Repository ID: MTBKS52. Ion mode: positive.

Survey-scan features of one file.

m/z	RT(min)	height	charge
533.498	15.64	1.2e1	-
182.005	15.65	7.1e0	-
138.977	15.66	1.9e1	-
110.021	15.66	1.2e1	-
650.650	15.67	3.3e1	-
606.608	15.67	3.2e1	-
480.449	15.67	1.3e1	-
188.993	15.67	1.0e1	-
519.470	15.67	7.1e0	-
590.569	15.68	3.7e1	-
635.647	15.68	2.6e1	-
648.645	15.68	2.6e1	-
526.546	15.68	2.5e1	-
553.554	15.68	2.1e1	-
561.521	15.68	1.8e1	-
429.417	15.68	1.4e1	-
167.989	15.68	1.2e1	-
170.097	15.68	1.0e1	-
654.338	15.68	1.0e1	-
511.497	15.68	9.3e0	-
536.522	15.69	3.8e1	-
407.340	15.69	2.6e1	-
534.514	15.69	2.5e1	-
114.016	15.69	1.7e1	-
532.489	15.69	1.6e1	-
147.946	15.69	1.0e1	-
149.936	15.69	9.7e0	-
567.573	15.69	2.6e1	-
100.958	15.69	1.8e1	-
485.496	15.69	6.1e0	-
620.620	15.70	3.7e1	-
506.476	15.70	1.3e1	-
660.649	15.71	3.4e1	-
608.616	15.71	3.2e1	-
548.518	15.71	3.2e1	-
927.245	15.71	2.5e1	-
114.020	15.71	1.4e1	-
654.595	15.71	1.1e1	-
758.503	15.72	3.8e1	-
563.539	15.72	2.1e1	-
545.485	15.72	9.1e0	-
594.605	15.73	3.4e1	-
520.496	15.73	2.2e1	-
509.493	15.73	1.3e1	-
500.522	15.73	1.2e1	-
112.089	15.73	6.1e0	-
632.608	15.74	3.1e1	-
633.617	15.74	2.1e1	-
556.583	15.74	1.9e1	-
101.011	15.74	1.7e1	-
659.633	15.74	1.5e1	-
105.957	15.74	9.1e0	-
720.746	15.74	8.1e0	-
173.085	15.74	7.1e0	-
223.998	15.75	3.2e1	-
604.576	15.75	3.2e1	-
616.598	15.75	3.1e1	-
630.613	15.75	2.3e1	-
496.496	15.75	1.7e1	-
182.195	15.75	1.6e1	-
596.621	15.75	3.6e1	-
622.630	15.75	3.3e1	-
513.511	15.75	1.5e1	-
664.683	15.76	2.8e1	-
704.706	15.76	1.8e1	-
686.666	15.76	1.5e1	-
523.507	15.76	1.3e1	-
506.469	15.76	1.3e1	-
498.510	15.77	2.5e1	-
542.582	15.77	2.2e1	-
547.507	15.77	1.8e1	-
165.993	15.77	1.7e1	-
124.088	15.77	8.1e0	-
147.942	15.77	7.8e0	-
562.546	15.78	2.7e1	-
559.513	15.78	1.1e1	-
124.969	15.78	5.1e0	-
588.561	15.79	3.4e1	-
644.620	15.79	1.9e1	-
651.664	15.79	1.8e1	-
536.532	15.80	3.7e1	-
284.914	15.80	2.6e1	-
560.523	15.80	2.0e1	-
137.966	15.80	1.2e1	-
648.651	15.80	3.5e1	-
616.581	15.80	3.2e1	-
223.990	15.81	3.5e1	-
582.603	15.81	3.1e1	-
186.983	15.81	2.9e1	-
494.472	15.81	2.5e1	-
510.509	15.81	2.3e1	-
551.542	15.81	2.2e1	-
113.519	15.81	1.2e1	-
714.684	15.81	1.1e1	-
518.494	15.81	1.1e1	-
480.482	15.81	8.1e0	-
540.559	15.82	3.6e1	-
642.598	15.82	2.5e1	-
579.562	15.82	2.4e1	-
652.665	15.82	2.3e1	-
643.612	15.82	1.4e1	-
689.696	15.82	1.0e1	-
620.610	15.83	3.4e1	-
406.334	15.83	3.3e1	-
555.577	15.83	2.0e1	-
617.591	15.83	1.9e1	-
542.572	15.83	1.6e1	-
608.613	15.84	3.4e1	-
549.530	15.84	2.1e1	-
706.714	15.84	1.8e1	-
631.608	15.84	1.8e1	-
651.654	15.84	1.8e1	-
597.629	15.84	1.7e1	-
124.092	15.84	1.0e1	-
117.963	15.84	9.1e0	-
499.503	15.84	7.1e0	-
646.630	15.85	2.9e1	-
630.609	15.85	2.4e1	-
565.548	15.85	2.3e1	-
702.682	15.85	1.7e1	-
659.632	15.85	1.6e1	-
650.659	15.86	3.2e1	-
633.611	15.86	2.3e1	-
661.656	15.86	1.7e1	-
117.965	15.86	9.2e0	-
588.562	15.86	2.6e1	-
652.682	15.86	2.3e1	-
339.350	15.86	2.1e1	-
224.997	15.86	1.3e1	-
141.956	15.86	1.3e1	-
544.485	15.86	1.2e1	-
520.490	15.87	1.8e1	-
136.030	15.87	1.1e1	-
584.493	15.87	1.1e1	-
634.633	15.88	3.7e1	-
569.585	15.88	1.7e1	-
443.342	15.88	1.2e1	-
526.535	15.89	3.2e1	-
102.129	15.89	2.9e1	-
245.882	15.89	2.4e1	-
668.636	15.89	1.6e1	-
115.965	15.89	1.6e1	-
100.960	15.89	1.0e1	-
313.286	15.89	8.1e0	-
540.550	15.90	2.9e1	-
677.691	15.90	1.2e1	-
636.647	15.91	3.6e1	-
650.669	15.91	2.9e1	-
690.666	15.91	2.1e1	-
598.517	15.91	9.1e0	-
648.636	15.91	3.6e1	-
676.669	15.91	2.0e1	-
666.701	15.91	1.8e1	-
101.008	15.91	1.6e1	-
286.908	15.91	1.3e1	-
655.597	15.91	1.2e1	-
641.582	15.91	1.2e1	-
673.668	15.91	1.1e1	-
720.732	15.91	1.0e1	-
656.623	15.92	1.5e1	-
525.539	15.92	1.4e1	-
703.697	15.92	1.1e1	-
719.689	15.92	1.1e1	-
510.503	15.93	3.0e1	-
602.564	15.93	2.6e1	-
103.958	15.93	2.2e1	-
615.574	15.93	1.6e1	-
927.254	15.93	1.5e1	-
147.940	15.93	9.0e0	-
582.605	15.94	3.0e1	-
616.583	15.94	2.5e1	-
686.652	15.94	2.3e1	-
593.590	15.95	2.8e1	-
453.789	15.95	1.2e1	-
223.994	15.96	3.1e1	-
103.965	15.96	1.5e1	-
138.975	15.96	1.3e1	-
623.636	15.97	3.0e1	-
588.552	15.97	2.4e1	-
520.491	15.97	2.0e1	-
716.724	15.97	1.1e1	-
259.154	15.97	8.1e0	-
606.595	15.97	3.9e1	-
658.619	15.97	2.3e1	-
555.571	15.97	2.2e1	-
496.488	15.97	2.2e1	-
547.507	15.97	1.5e1	-
557.474	15.97	9.4e0	-
648.656	15.98	3.2e1	-
540.550	15.98	2.9e1	-
567.569	15.98	2.2e1	-
494.474	15.98	1.5e1	-
628.576	15.99	2.6e1	-
595.603	15.99	2.3e1	-
645.605	15.99	1.9e1	-
112.086	15.99	1.4e1	-
712.688	15.99	1.3e1	-
760.783	15.99	1.1e1	-
635.635	16.00	2.5e1	-
145.963	16.00	2.4e1	-
